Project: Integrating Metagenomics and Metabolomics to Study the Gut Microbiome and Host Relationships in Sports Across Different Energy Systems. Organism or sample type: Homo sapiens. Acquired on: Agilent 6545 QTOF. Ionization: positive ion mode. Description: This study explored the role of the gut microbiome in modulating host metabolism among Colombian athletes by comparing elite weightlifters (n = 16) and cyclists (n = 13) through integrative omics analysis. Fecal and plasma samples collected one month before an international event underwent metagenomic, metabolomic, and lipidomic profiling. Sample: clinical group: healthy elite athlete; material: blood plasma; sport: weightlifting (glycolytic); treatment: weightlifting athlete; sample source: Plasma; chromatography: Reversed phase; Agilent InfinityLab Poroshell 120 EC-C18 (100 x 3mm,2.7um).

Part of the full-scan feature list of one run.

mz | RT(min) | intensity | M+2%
97.008 | 0.43 | 2.6e3 | -
119.090 | 0.44 | 1.2e3 | -
102.947 | 0.46 | 1.3e3 | -
230.891 | 0.53 | 2.7e3 | -
174.901 | 0.53 | 2.1e3 | -
219.897 | 0.53 | 2.0e3 | -
68.999 | 0.54 | 7.0e3 | -
959.965 | 0.56 | 4.0e3 | -
943.992 | 0.56 | 1.5e3 | -
434.956 | 0.61 | 8.3e3 | -
175.119 | 0.61 | 2.6e3 | -
279.057 | 0.62 | 7.6e3 | -
369.008 | 0.62 | 4.5e3 | -
390.991 | 0.62 | 4.1e3 | -
138.054 | 0.62 | 3.1e3 | -
405.946 | 0.62 | 2.4e3 | -
345.984 | 0.62 | 2.1e3 | -
85.028 | 0.64 | 7.4e3 | -
145.049 | 0.64 | 5.0e3 | -
959.199 | 0.64 | 4.6e3 | -
389.973 | 0.64 | 3.4e3 | -
141.040 | 0.64 | 3.4e3 | -
271.090 | 0.64 | 2.9e3 | -
996.135 | 0.64 | 2.4e3 | -
101.059 | 0.64 | 1.9e3 | -
682.064 | 0.66 | 5.5e3 | -
485.359 | 0.66 | 5.0e3 | -
324.001 | 0.66 | 5.0e3 | -
119.049 | 0.66 | 4.3e3 | -
367.991 | 0.66 | 3.8e3 | -
990.126 | 0.66 | 3.8e3 | -
142.086 | 0.66 | 3.3e3 | -
698.036 | 0.66 | 3.3e3 | -
135.044 | 0.66 | 2.5e3 | -
121.064 | 0.66 | 2.0e3 | -
123.055 | 0.66 | 1.4e3 | -
937.206 | 0.66 | 1.2e3 | -
116.070 | 0.67 | 8.0e3 | -
123.044 | 0.67 | 6.8e3 | -
968.143 | 0.67 | 6.4e3 | 20
104.070 | 0.67 | 6.2e3 | -
294.133 | 0.67 | 5.5e3 | -
188.079 | 0.67 | 5.3e3 | -
133.091 | 0.67 | 3.5e3 | -
130.050 | 0.67 | 3.2e3 | -
915.227 | 0.67 | 2.9e3 | -
203.102 | 0.67 | 2.7e3 | -
147.044 | 0.67 | 2.6e3 | -
923.219 | 0.67 | 2.3e3 | -
133.101 | 0.67 | 2.0e3 | -
100.039 | 0.67 | 2.0e3 | -
158.045 | 0.67 | 1.7e3 | -
184.074 | 0.67 | 1.6e3 | -
95.049 | 0.67 | 1.4e3 | -
162.089 | 0.67 | 1.3e3 | -
60.045 | 0.67 | 1.2e3 | -
712.993 | 0.67 | 1.2e3 | -
899.247 | 0.67 | 1.2e3 | -
901.237 | 0.69 | 6.5e3 | 13
676.053 | 0.69 | 6.2e3 | 16
88.039 | 0.69 | 4.6e3 | -
928.196 | 0.69 | 3.4e3 | -
609.147 | 0.69 | 3.3e3 | -
142.050 | 0.69 | 3.3e3 | -
146.045 | 0.69 | 2.8e3 | -
287.055 | 0.69 | 2.4e3 | -
99.091 | 0.69 | 2.3e3 | -
872.185 | 0.69 | 2.1e3 | -
129.066 | 0.69 | 2.1e3 | -
70.065 | 0.69 | 2.0e3 | -
636.103 | 0.69 | 1.7e3 | -
264.988 | 0.69 | 1.6e3 | -
115.070 | 0.69 | 1.5e3 | -
115.979 | 0.69 | 1.3e3 | -
760.034 | 0.69 | 1.2e3 | -
983.104 | 0.71 | 5.4e3 | 25
134.045 | 0.71 | 5.0e3 | -
243.006 | 0.71 | 4.5e3 | -
691.013 | 0.71 | 3.0e3 | -
1005.081 | 0.71 | 2.2e3 | 38
136.931 | 0.71 | 2.2e3 | -
97.076 | 0.71 | 2.0e3 | -
162.079 | 0.71 | 1.7e3 | -
231.056 | 0.71 | 1.5e3 | -
115.078 | 0.71 | 1.3e3 | -
212.024 | 0.71 | 1.2e3 | -
130.073 | 0.71 | 1.1e3 | -
187.071 | 0.72 | 8.0e3 | -
98.984 | 0.72 | 7.3e3 | -
161.088 | 0.72 | 6.1e3 | -
235.093 | 0.72 | 5.9e3 | -
350.016 | 0.72 | 1.7e3 | -
300.024 | 0.72 | 1.6e3 | -
189.087 | 0.74 | 3.8e3 | -
143.081 | 0.74 | 2.5e3 | -
641.109 | 0.74 | 1.9e3 | -
662.057 | 0.74 | 1.6e3 | -
289.061 | 0.74 | 1.5e3 | -
271.050 | 0.74 | 1.4e3 | -
639.150 | 0.74 | 1.2e3 | -
112.100 | 0.76 | 4.4e3 | -
157.006 | 0.76 | 2.1e3 | -
647.021 | 0.76 | 1.4e3 | -
229.998 | 0.77 | 2.2e3 | -
342.015 | 0.77 | 1.6e3 | -
351.013 | 0.77 | 1.5e3 | -
224.129 | 0.79 | 6.2e3 | -
133.008 | 0.79 | 6.0e3 | -
85.029 | 0.79 | 6.0e3 | -
114.997 | 0.79 | 6.0e3 | -
133.032 | 0.79 | 5.7e3 | -
113.035 | 0.79 | 5.4e3 | -
145.050 | 0.79 | 5.2e3 | -
130.086 | 0.79 | 4.9e3 | -
142.086 | 0.79 | 4.3e3 | -
113.964 | 0.79 | 2.9e3 | -
111.008 | 0.79 | 2.6e3 | -
367.991 | 0.79 | 2.6e3 | -
262.128 | 0.79 | 2.2e3 | -
174.009 | 0.79 | 2.0e3 | -
344.014 | 0.79 | 1.4e3 | -
93.070 | 0.79 | 1.3e3 | -
199.016 | 0.79 | 1.3e3 | -
100.075 | 0.81 | 1.5e3 | -
142.991 | 0.81 | 1.3e3 | -
383.965 | 0.81 | 1.2e3 | -
112.050 | 0.81 | 1.2e3 | -
527.084 | 0.82 | 7.3e3 | -
137.060 | 0.82 | 6.3e3 | -
108.081 | 0.82 | 5.1e3 | -
241.155 | 0.82 | 4.8e3 | -
819.174 | 0.82 | 4.6e3 | -
91.055 | 0.82 | 3.2e3 | -
692.019 | 0.82 | 3.1e3 | -
105.045 | 0.82 | 3.0e3 | -
261.058 | 0.82 | 2.6e3 | -
121.074 | 0.82 | 1.9e3 | -
118.098 | 0.82 | 1.7e3 | -
346.045 | 0.82 | 1.6e3 | -
307.114 | 0.82 | 1.3e3 | -
117.057 | 0.84 | 4.4e3 | -
119.059 | 0.86 | 3.1e3 | -
111.092 | 0.86 | 1.7e3 | -
140.952 | 0.86 | 1.2e3 | -
156.090 | 0.86 | 1.1e3 | -
300.109 | 0.87 | 1.3e3 | -
113.107 | 0.89 | 2.2e3 | -
258.029 | 0.89 | 1.3e3 | -
368.999 | 0.89 | 1.2e3 | -
276.145 | 0.91 | 7.6e3 | -
154.050 | 0.91 | 7.5e3 | -
108.045 | 0.91 | 4.6e3 | -
110.060 | 0.92 | 2.2e3 | -
257.114 | 0.92 | 1.8e3 | -
90.904 | 0.92 | 1.6e3 | -
126.055 | 0.92 | 1.5e3 | -
477.105 | 0.94 | 5.3e3 | -
86.097 | 0.94 | 2.2e3 | -
122.024 | 0.94 | 2.1e3 | -
346.044 | 0.94 | 1.5e3 | -
822.105 | 0.94 | 1.3e3 | -
317.117 | 0.95 | 1.7e3 | -
769.194 | 0.95 | 1.6e3 | -
448.151 | 0.95 | 1.4e3 | -
142.086 | 0.97 | 3.4e3 | -
72.947 | 0.97 | 1.7e3 | -
144.102 | 0.99 | 2.5e3 | -
286.129 | 0.99 | 2.4e3 | -
159.066 | 1.00 | 2.9e3 | -
85.029 | 1.00 | 2.4e3 | -
262.165 | 1.04 | 4.9e3 | -
166.072 | 1.07 | 3.1e3 | -
172.029 | 1.07 | 1.3e3 | -
99.959 | 1.07 | 1.1e3 | -
171.022 | 1.09 | 1.2e3 | -
129.012 | 1.09 | 1.1e3 | -
86.937 | 1.09 | 1.1e3 | -
85.945 | 1.10 | 2.5e3 | -
152.070 | 1.10 | 1.5e3 | -
87.924 | 1.15 | 1.5e3 | -
294.154 | 1.15 | 1.5e3 | -
110.035 | 1.17 | 1.8e3 | -
118.097 | 1.17 | 1.3e3 | -
151.061 | 1.19 | 4.8e3 | -
170.914 | 1.19 | 1.5e3 | -
99.958 | 1.22 | 1.4e3 | -
181.097 | 1.28 | 1.3e3 | -
367.151 | 1.28 | 1.2e3 | -
72.961 | 1.30 | 1.3e3 | -
240.102 | 1.32 | 1.6e3 | -
120.045 | 1.33 | 3.3e3 | -
146.060 | 1.35 | 6.1e3 | -
136.076 | 1.35 | 5.2e3 | -
209.093 | 1.35 | 2.7e3 | -
192.066 | 1.35 | 2.0e3 | -
174.054 | 1.35 | 1.8e3 | -
112.051 | 1.37 | 3.1e3 | -
331.046 | 1.37 | 1.4e3 | -
154.061 | 1.37 | 1.2e3 | -
117.058 | 1.38 | 2.3e3 | -
104.077 | 1.38 | 2.2e3 | -
149.060 | 1.38 | 2.1e3 | -
121.105 | 1.40 | 6.3e3 | -
105.070 | 1.40 | 5.3e3 | -
121.065 | 1.40 | 4.6e3 | -
79.054 | 1.40 | 3.7e3 | -
104.069 | 1.40 | 3.1e3 | -
511.089 | 1.40 | 2.3e3 | -
385.084 | 1.40 | 1.6e3 | -
104.086 | 1.40 | 1.4e3 | -
116.974 | 1.40 | 1.3e3 | -
101.039 | 1.42 | 1.6e3 | -
317.089 | 1.42 | 1.2e3 | -
77.063 | 1.43 | 1.9e3 | -
160.085 | 1.47 | 6.1e3 | -
137.045 | 1.47 | 1.2e3 | -
182.081 | 1.47 | 1.1e3 | -
118.943 | 1.48 | 1.5e3 | -
119.089 | 1.50 | 1.5e3 | -
67.998 | 1.50 | 1.2e3 | -
290.160 | 1.50 | 1.1e3 | -
311.124 | 1.52 | 1.8e3 | -
105.935 | 1.53 | 4.7e3 | -
165.055 | 1.55 | 1.7e3 | -
72.954 | 1.57 | 2.2e3 | -
106.943 | 1.58 | 2.7e3 | -
248.096 | 1.58 | 1.2e3 | -
130.966 | 1.60 | 1.4e3 | -
55.935 | 1.65 | 3.0e3 | -
70.942 | 1.65 | 2.3e3 | -
110.071 | 1.68 | 1.8e3 | -
160.096 | 1.71 | 2.8e3 | -
163.062 | 1.71 | 2.7e3 | -
137.082 | 1.71 | 2.2e3 | -
290.161 | 1.71 | 1.4e3 | -
75.945 | 1.75 | 2.5e3 | -
71.929 | 1.76 | 4.8e3 | -
75.974 | 1.76 | 1.9e3 | -
252.072 | 1.76 | 1.2e3 | -
180.088 | 1.78 | 4.5e3 | -
384.115 | 1.78 | 2.2e3 | -
118.943 | 1.78 | 1.5e3 | -
97.008 | 1.80 | 2.0e3 | -
87.924 | 1.85 | 1.5e3 | -
173.081 | 1.86 | 2.4e3 | -
88.932 | 1.98 | 7.6e3 | -
143.118 | 1.98 | 1.2e3 | -
98.060 | 1.99 | 3.0e3 | -
125.107 | 1.99 | 1.2e3 | -
121.072 | 2.01 | 1.5e3 | -
232.155 | 2.03 | 6.4e3 | -
98.961 | 2.03 | 2.2e3 | -
102.055 | 2.09 | 2.1e3 | -
303.025 | 2.11 | 1.2e3 | -
97.953 | 2.13 | 1.2e3 | -
195.113 | 2.16 | 5.1e3 | -
73.945 | 2.18 | 7.2e3 | -
116.972 | 2.18 | 1.4e3 | -
128.950 | 2.18 | 1.4e3 | -
156.975 | 2.18 | 1.3e3 | -
100.957 | 2.21 | 1.5e3 | -
157.006 | 2.21 | 1.3e3 | -
117.935 | 2.23 | 1.5e3 | -
959.965 | 2.28 | 1.6e3 | -
132.045 | 2.29 | 1.4e3 | -
91.955 | 2.29 | 1.3e3 | -
293.120 | 2.29 | 1.2e3 | -
71.940 | 2.34 | 3.3e3 | -
142.061 | 2.36 | 1.4e3 | -
89.940 | 2.41 | 2.1e3 | -
136.062 | 2.42 | 1.7e3 | -
81.938 | 2.46 | 3.7e3 | -
77.039 | 2.46 | 2.8e3 | -
409.187 | 2.46 | 2.7e3 | -
116.071 | 2.46 | 1.2e3 | -
116.050 | 2.47 | 5.9e3 | -
127.054 | 2.47 | 5.9e3 | -
189.100 | 2.47 | 5.6e3 | -
103.054 | 2.47 | 5.0e3 | -
463.106 | 2.47 | 4.6e3 | -
550.100 | 2.47 | 3.4e3 | -
141.057 | 2.47 | 3.2e3 | -
105.070 | 2.47 | 2.9e3 | -
147.087 | 2.47 | 2.6e3 | -
147.076 | 2.47 | 2.5e3 | -
158.083 | 2.47 | 2.4e3 | -
157.076 | 2.47 | 2.2e3 | -
140.049 | 2.47 | 2.0e3 | -
128.049 | 2.47 | 2.0e3 | -
145.107 | 2.47 | 1.9e3 | -
754.189 | 2.47 | 1.7e3 | -
637.238 | 2.47 | 1.6e3 | -
147.097 | 2.47 | 1.4e3 | -
128.061 | 2.47 | 1.3e3 | -
134.060 | 2.47 | 1.2e3 | -
189.087 | 2.49 | 4.4e3 | -
227.080 | 2.49 | 2.1e3 | -
243.052 | 2.51 | 2.2e3 | -
60.987 | 2.52 | 6.6e3 | -
106.943 | 2.56 | 2.3e3 | -
79.006 | 2.57 | 1.2e3 | -
93.984 | 2.59 | 2.1e3 | -
102.947 | 2.62 | 1.3e3 | -
98.952 | 2.64 | 1.6e3 | -
959.964 | 2.64 | 1.2e3 | -
132.102 | 2.65 | 1.2e3 | -
113.963 | 2.67 | 2.5e3 | -
72.946 | 2.67 | 2.4e3 | -
261.145 | 2.67 | 1.3e3 | -
161.064 | 2.69 | 1.6e3 | -
104.050 | 2.69 | 1.5e3 | -
132.045 | 2.70 | 5.4e3 | -
97.007 | 2.70 | 2.0e3 | -
67.998 | 2.72 | 1.5e3 | -
88.952 | 2.75 | 1.5e3 | -
102.091 | 2.77 | 2.8e3 | -
128.951 | 2.79 | 1.9e3 | -
485.359 | 2.79 | 1.4e3 | -
162.055 | 2.79 | 1.2e3 | -
924.015 | 2.80 | 3.9e3 | -
353.266 | 2.80 | 1.3e3 | -
244.154 | 2.85 | 2.5e3 | -
134.060 | 2.90 | 2.8e3 | -
132.044 | 2.90 | 2.3e3 | -
133.052 | 2.90 | 1.9e3 | -
170.060 | 2.95 | 7.4e3 | -
115.054 | 2.95 | 6.7e3 | -
142.065 | 2.95 | 6.3e3 | -
117.058 | 2.95 | 6.0e3 | -
117.070 | 2.95 | 3.1e3 | -
160.075 | 2.95 | 2.9e3 | -
189.088 | 2.95 | 2.2e3 | -
171.063 | 2.95 | 1.7e3 | -
132.080 | 2.95 | 1.5e3 | -
269.127 | 2.97 | 1.4e3 | -
112.100 | 2.98 | 1.7e3 | -
197.128 | 3.03 | 4.3e3 | -
120.081 | 3.03 | 2.4e3 | -
103.055 | 3.03 | 1.3e3 | -
98.961 | 3.10 | 2.6e3 | -
246.171 | 3.12 | 7.3e3 | -
96.938 | 3.13 | 1.3e3 | -
118.943 | 3.13 | 1.2e3 | -
89.940 | 3.15 | 2.3e3 | -
123.042 | 3.17 | 2.5e3 | -
110.072 | 3.17 | 2.5e3 | -
102.013 | 3.20 | 1.2e3 | -
218.020 | 3.22 | 1.2e3 | -
105.045 | 3.23 | 5.8e3 | -
95.049 | 3.23 | 5.6e3 | -
202.048 | 3.23 | 2.4e3 | -
383.083 | 3.23 | 1.5e3 | -
102.091 | 3.25 | 2.7e3 | -
193.138 | 3.25 | 1.1e3 | -
202.108 | 3.27 | 2.3e3 | -
293.192 | 3.27 | 1.3e3 | -
123.117 | 3.28 | 2.3e3 | -
316.213 | 3.28 | 1.3e3 | -
302.197 | 3.30 | 2.0e3 | -
303.074 | 3.33 | 4.7e3 | -
147.077 | 3.33 | 3.8e3 | -
265.118 | 3.33 | 3.7e3 | -
129.066 | 3.33 | 3.5e3 | -
84.045 | 3.33 | 2.4e3 | -
307.087 | 3.33 | 1.7e3 | -
97.953 | 3.33 | 1.5e3 | -
73.938 | 3.33 | 1.2e3 | -
136.076 | 3.35 | 4.3e3 | -
102.055 | 3.35 | 1.3e3 | -
97.008 | 3.36 | 1.8e3 | -
266.139 | 3.40 | 2.2e3 | -
327.202 | 3.40 | 1.2e3 | -
174.186 | 3.41 | 2.3e3 | -
106.992 | 3.46 | 3.7e3 | -
117.935 | 3.51 | 1.3e3 | -
114.128 | 3.55 | 2.7e3 | -
222.113 | 3.56 | 2.1e3 | -
118.098 | 3.58 | 1.3e3 | -
599.391 | 3.60 | 1.6e3 | -
99.958 | 3.60 | 1.5e3 | -
340.260 | 3.61 | 1.5e3 | -
146.060 | 3.61 | 1.5e3 | -
70.942 | 3.63 | 2.2e3 | -
122.054 | 3.63 | 1.9e3 | -
371.229 | 3.63 | 1.7e3 | -
371.226 | 3.68 | 2.2e3 | -
685.391 | 3.68 | 1.5e3 | -
388.254 | 3.68 | 1.4e3 | -
102.013 | 3.69 | 1.3e3 | -
118.098 | 3.69 | 1.2e3 | -
130.065 | 3.74 | 1.4e3 | -
99.967 | 3.74 | 1.3e3 | -
107.049 | 3.79 | 3.2e3 | -
194.975 | 3.79 | 1.9e3 | -
123.117 | 3.79 | 1.8e3 | -
347.016 | 3.79 | 1.2e3 | -
346.009 | 3.81 | 2.7e3 | -
599.391 | 3.81 | 2.6e3 | -
102.091 | 3.81 | 2.3e3 | -
179.988 | 3.81 | 1.6e3 | -
